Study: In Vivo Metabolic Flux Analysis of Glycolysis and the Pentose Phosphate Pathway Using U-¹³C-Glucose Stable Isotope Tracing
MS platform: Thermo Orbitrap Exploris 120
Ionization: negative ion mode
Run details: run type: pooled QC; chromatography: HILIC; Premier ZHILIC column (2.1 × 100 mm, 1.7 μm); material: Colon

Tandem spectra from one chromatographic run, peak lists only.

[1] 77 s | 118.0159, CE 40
strong (>30%): 118.0159 100.9260 90.0100
medium (5-30%): 66.0099
weak (<5%): 108.0385 74.9164

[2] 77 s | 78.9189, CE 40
strong (>30%): 78.9189
weak (<5%): 53.8285 52.8223

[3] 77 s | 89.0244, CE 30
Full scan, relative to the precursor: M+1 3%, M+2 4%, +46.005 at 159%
strong (>30%): 89.0244
weak (<5%): 71.6975

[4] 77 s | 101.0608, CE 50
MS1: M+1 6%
strong (>30%): 101.0608
weak (<5%): 70.8035

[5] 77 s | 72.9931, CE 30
strong (>30%): 73.0295
weak (<5%): 72.9932

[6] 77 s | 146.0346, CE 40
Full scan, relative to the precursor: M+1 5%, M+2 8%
strong (>30%): 66.0098 146.0360 119.0240
medium (5-30%): 118.0163 61.9886 92.0131 64.0070 53.9778

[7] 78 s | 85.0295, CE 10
strong (>30%): 85.0297 57.9934

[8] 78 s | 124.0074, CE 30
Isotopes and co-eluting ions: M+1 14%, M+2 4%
strong (>30%): 124.0074 79.9574
weak (<5%): 96.0452

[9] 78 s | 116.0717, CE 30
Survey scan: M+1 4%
strong (>30%): 116.0719 99.9259

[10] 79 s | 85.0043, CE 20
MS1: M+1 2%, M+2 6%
strong (>30%): 56.9237

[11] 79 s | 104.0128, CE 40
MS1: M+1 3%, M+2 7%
strong (>30%): 104.0129
medium (5-30%): 74.5043 57.2383
weak (<5%): 71.7601 91.4796 85.4997

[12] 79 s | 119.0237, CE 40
strong (>30%): 76.9700 66.0098
medium (5-30%): 101.9244 92.0130 93.0207 79.9575 61.9885 101.0065 94.9805 86.9084 111.8646

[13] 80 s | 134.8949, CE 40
strong (>30%): 92.0255
weak (<5%): 65.0145 66.0099 133.0157 134.8952

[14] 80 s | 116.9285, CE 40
strong (>30%): 100.9260
medium (5-30%): 90.0097 74.0247 88.2079 108.5692 65.2913

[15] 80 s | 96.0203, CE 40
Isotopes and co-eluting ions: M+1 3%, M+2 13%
strong (>30%): 96.0206
medium (5-30%): 55.8995

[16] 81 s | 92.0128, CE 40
strong (>30%): 65.0145
medium (5-30%): 66.0098 73.0239
weak (<5%): 51.0135

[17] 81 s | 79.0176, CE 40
strong (>30%): 79.0177
medium (5-30%): 57.0196 65.2154

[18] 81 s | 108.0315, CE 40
strong (>30%): 108.0316 66.0099

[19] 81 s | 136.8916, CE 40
strong (>30%): 136.8919
medium (5-30%): 92.0256 93.0288 79.9575 94.0311 93.0352 66.0101
weak (<5%): 99.9256 57.9029

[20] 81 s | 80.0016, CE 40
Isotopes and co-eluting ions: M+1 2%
strong (>30%): 80.0017
medium (5-30%): 79.9575

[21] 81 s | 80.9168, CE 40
strong (>30%): 80.9169
weak (<5%): 78.8589 51.6631

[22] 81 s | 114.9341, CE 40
strong (>30%): 114.9342
medium (5-30%): 97.9314
weak (<5%): 50.8952 54.0013

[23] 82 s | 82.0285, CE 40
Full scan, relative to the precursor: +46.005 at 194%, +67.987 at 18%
strong (>30%): 82.0287
medium (5-30%): 82.0174

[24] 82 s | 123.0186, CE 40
strong (>30%): 123.0191
medium (5-30%): 79.9575 112.0404 112.9275 100.0138

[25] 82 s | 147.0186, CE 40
strong (>30%): 61.9884
medium (5-30%): 66.0098 119.0242 92.0130 147.0194
weak (<5%): 64.0068 112.0406 59.0146

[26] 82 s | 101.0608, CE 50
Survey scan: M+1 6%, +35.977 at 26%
strong (>30%): 101.0608
medium (5-30%): 66.5221 55.2551 58.6350

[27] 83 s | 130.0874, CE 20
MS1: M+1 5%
strong (>30%): 130.0874
medium (5-30%): 130.0288
weak (<5%): 130.0518

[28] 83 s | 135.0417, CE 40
strong (>30%): 92.0255
medium (5-30%): 66.0098 65.0146
weak (<5%): 93.0207 108.0316 133.0154 107.0360

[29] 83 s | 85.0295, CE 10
strong (>30%): 85.0296
medium (5-30%): 57.9934

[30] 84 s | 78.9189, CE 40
strong (>30%): 78.9188
medium (5-30%): 79.0175
weak (<5%): 78.9589

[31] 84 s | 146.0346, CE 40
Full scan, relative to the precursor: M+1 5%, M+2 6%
strong (>30%): 66.0099 146.0362 61.9885 119.0241 118.0164
medium (5-30%): 92.0130 96.1309

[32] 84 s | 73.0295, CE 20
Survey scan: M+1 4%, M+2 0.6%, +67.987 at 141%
strong (>30%): 56.8027 59.4613

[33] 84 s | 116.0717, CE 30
strong (>30%): 116.0718 99.9261

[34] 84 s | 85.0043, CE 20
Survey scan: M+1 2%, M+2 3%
strong (>30%): 69.4784 56.9717 56.7401 60.9993

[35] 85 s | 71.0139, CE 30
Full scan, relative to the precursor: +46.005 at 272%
strong (>30%): 71.0140
medium (5-30%): 64.4575

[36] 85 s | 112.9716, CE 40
strong (>30%): 112.9716 68.9958
medium (5-30%): 81.9531
weak (<5%): 57.9828

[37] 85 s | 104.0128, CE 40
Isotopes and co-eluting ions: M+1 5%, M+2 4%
strong (>30%): 104.0130
weak (<5%): 98.7165

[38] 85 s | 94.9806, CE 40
strong (>30%): 76.9702 94.9808
medium (5-30%): 68.0141

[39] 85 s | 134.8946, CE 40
strong (>30%): 134.8947 92.0254
medium (5-30%): 66.0098 93.0207 99.9260
weak (<5%): 65.0146 108.0317 133.0154 74.9521

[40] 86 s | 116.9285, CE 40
strong (>30%): 90.0098 100.9258
medium (5-30%): 66.0097 74.0248 65.0087 103.0907

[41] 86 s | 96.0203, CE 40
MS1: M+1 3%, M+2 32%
strong (>30%): 96.0205
medium (5-30%): 75.0052

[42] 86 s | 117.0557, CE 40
strong (>30%): 99.9258
medium (5-30%): 117.0557 71.0503 90.0098
weak (<5%): 100.9260

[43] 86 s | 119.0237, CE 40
strong (>30%): 76.9701 66.0098
medium (5-30%): 94.9805 93.0206 101.9239 92.0130 101.0066 60.9751 61.9884 117.0011

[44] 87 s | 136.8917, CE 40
strong (>30%): 136.8916
medium (5-30%): 93.0460 66.0097 93.0349

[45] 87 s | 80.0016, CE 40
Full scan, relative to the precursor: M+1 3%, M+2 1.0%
strong (>30%): 80.0017
weak (<5%): 74.5772 65.6717 66.4132

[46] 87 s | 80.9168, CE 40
strong (>30%): 80.9168
medium (5-30%): 62.7584
weak (<5%): 55.9211

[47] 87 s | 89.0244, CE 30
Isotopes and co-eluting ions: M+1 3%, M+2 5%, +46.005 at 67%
strong (>30%): 89.0245
weak (<5%): 57.5742

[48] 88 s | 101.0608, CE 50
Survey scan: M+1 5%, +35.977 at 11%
strong (>30%): 101.0608
medium (5-30%): 50.4611 80.5667 90.4865 85.6670

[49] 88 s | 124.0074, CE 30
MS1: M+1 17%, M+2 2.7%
strong (>30%): 124.0070
medium (5-30%): 79.9577 75.0510

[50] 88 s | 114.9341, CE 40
strong (>30%): 114.9345
medium (5-30%): 97.9317 59.0140 99.9259

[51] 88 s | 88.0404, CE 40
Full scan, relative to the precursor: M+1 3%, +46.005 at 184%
strong (>30%): 88.0404
medium (5-30%): 61.3905

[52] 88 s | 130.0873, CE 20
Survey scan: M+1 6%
strong (>30%): 130.0876
weak (<5%): 59.0138

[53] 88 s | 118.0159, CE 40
strong (>30%): 118.0159 90.0098
medium (5-30%): 100.9261 74.0248 66.0101 72.0534

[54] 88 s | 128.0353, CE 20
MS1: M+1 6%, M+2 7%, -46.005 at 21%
strong (>30%): 128.0354
weak (<5%): 80.5866

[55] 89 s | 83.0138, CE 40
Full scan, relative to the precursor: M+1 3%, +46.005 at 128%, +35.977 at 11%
strong (>30%): 83.0136 55.0191

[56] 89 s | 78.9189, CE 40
strong (>30%): 78.9188 79.0176
medium (5-30%): 78.9592

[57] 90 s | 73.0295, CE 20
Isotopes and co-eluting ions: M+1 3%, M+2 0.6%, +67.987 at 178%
strong (>30%): 69.0964 60.1488

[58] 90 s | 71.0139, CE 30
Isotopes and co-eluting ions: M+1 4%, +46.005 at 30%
strong (>30%): 71.0139
weak (<5%): 57.9738

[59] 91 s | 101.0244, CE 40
strong (>30%): 101.0253 68.7856

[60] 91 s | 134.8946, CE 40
strong (>30%): 134.8947
medium (5-30%): 92.0255 66.0098
weak (<5%): 108.0316 93.0209 99.9260 120.9254

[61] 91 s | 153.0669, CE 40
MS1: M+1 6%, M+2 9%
strong (>30%): 106.9185
medium (5-30%): 55.5561 93.0500 52.2033 133.4729 53.7033 97.2239

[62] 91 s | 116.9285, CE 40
strong (>30%): 90.0099
medium (5-30%): 74.0251 66.0099 100.9261

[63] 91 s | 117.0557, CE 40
strong (>30%): 99.9258 117.0556 71.0503

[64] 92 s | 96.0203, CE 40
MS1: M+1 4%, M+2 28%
strong (>30%): 96.0204
weak (<5%): 66.1045 52.3416 51.6413

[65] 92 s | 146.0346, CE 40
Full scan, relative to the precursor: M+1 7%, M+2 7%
strong (>30%): 61.9884 66.0098 146.0364
medium (5-30%): 119.0241 118.0160 92.0129 90.0107 83.9132 70.9032 101.9977

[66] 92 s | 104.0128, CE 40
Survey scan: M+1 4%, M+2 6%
strong (>30%): 104.0129

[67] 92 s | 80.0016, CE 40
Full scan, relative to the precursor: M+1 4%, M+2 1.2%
strong (>30%): 80.0015
medium (5-30%): 53.1375 53.9026

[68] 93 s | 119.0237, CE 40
strong (>30%): 66.0098 76.9701 92.0130
medium (5-30%): 93.0208 94.9807 101.0064 117.0029 65.0147

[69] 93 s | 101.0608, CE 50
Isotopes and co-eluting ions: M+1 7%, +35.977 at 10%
strong (>30%): 101.0609
medium (5-30%): 62.2183 54.1099

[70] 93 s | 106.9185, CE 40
strong (>30%): 106.9190 66.0098

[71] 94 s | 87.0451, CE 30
strong (>30%): 87.0452
medium (5-30%): 82.3709

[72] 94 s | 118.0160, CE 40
strong (>30%): 118.0159 90.0100
medium (5-30%): 100.9259 74.0250
weak (<5%): 66.0101

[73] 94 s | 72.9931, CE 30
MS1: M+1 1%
strong (>30%): 73.0295 72.9931

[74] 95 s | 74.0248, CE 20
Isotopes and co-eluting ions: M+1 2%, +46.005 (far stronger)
strong (>30%): 74.0248
weak (<5%): 70.9654 61.2851 70.5987

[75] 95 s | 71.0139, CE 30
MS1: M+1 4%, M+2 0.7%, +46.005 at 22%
strong (>30%): 71.0139
weak (<5%): 62.7596

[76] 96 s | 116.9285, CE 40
strong (>30%): 100.9259 74.0250 90.0097
medium (5-30%): 59.0139

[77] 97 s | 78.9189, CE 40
strong (>30%): 78.9189 79.0175

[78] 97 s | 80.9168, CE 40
strong (>30%): 80.9170
medium (5-30%): 81.0052
weak (<5%): 80.4339

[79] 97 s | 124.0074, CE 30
strong (>30%): 124.0074 79.9576

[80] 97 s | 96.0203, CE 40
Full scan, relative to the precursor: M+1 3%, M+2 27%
strong (>30%): 96.0204
weak (<5%): 92.7187 61.0697 90.5837

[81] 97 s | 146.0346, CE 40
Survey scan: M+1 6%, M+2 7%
strong (>30%): 66.0097 146.0363 61.9883
medium (5-30%): 118.0164 119.0241 92.0134

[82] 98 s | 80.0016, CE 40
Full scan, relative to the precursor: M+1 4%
strong (>30%): 80.0017
medium (5-30%): 71.3805

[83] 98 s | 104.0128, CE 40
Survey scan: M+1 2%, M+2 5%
strong (>30%): 104.0128
medium (5-30%): 54.6551
weak (<5%): 74.9113 70.6910

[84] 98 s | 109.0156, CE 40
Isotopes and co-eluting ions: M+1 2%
strong (>30%): 109.0156
medium (5-30%): 81.7448 58.7996 74.2611 60.1709 70.3665 75.4310 60.6240

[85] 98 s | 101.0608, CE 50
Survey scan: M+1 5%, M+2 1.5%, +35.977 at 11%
strong (>30%): 101.0608
medium (5-30%): 72.9934 73.9966

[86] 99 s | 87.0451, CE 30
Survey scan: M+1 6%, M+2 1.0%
strong (>30%): 87.0452
weak (<5%): 84.2633

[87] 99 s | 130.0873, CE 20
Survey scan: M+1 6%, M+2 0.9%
strong (>30%): 130.0874
weak (<5%): 110.0825

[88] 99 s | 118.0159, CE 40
strong (>30%): 118.0159 90.0098
medium (5-30%): 100.9260 66.0098 74.0249
weak (<5%): 93.8710

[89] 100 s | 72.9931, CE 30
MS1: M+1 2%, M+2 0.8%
strong (>30%): 72.9932
weak (<5%): 52.0289

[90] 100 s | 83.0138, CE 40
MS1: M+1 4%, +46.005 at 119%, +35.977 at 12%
strong (>30%): 83.0135 55.0191

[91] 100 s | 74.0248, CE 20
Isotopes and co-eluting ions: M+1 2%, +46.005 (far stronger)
strong (>30%): 74.0248
medium (5-30%): 53.6065
weak (<5%): 62.8878
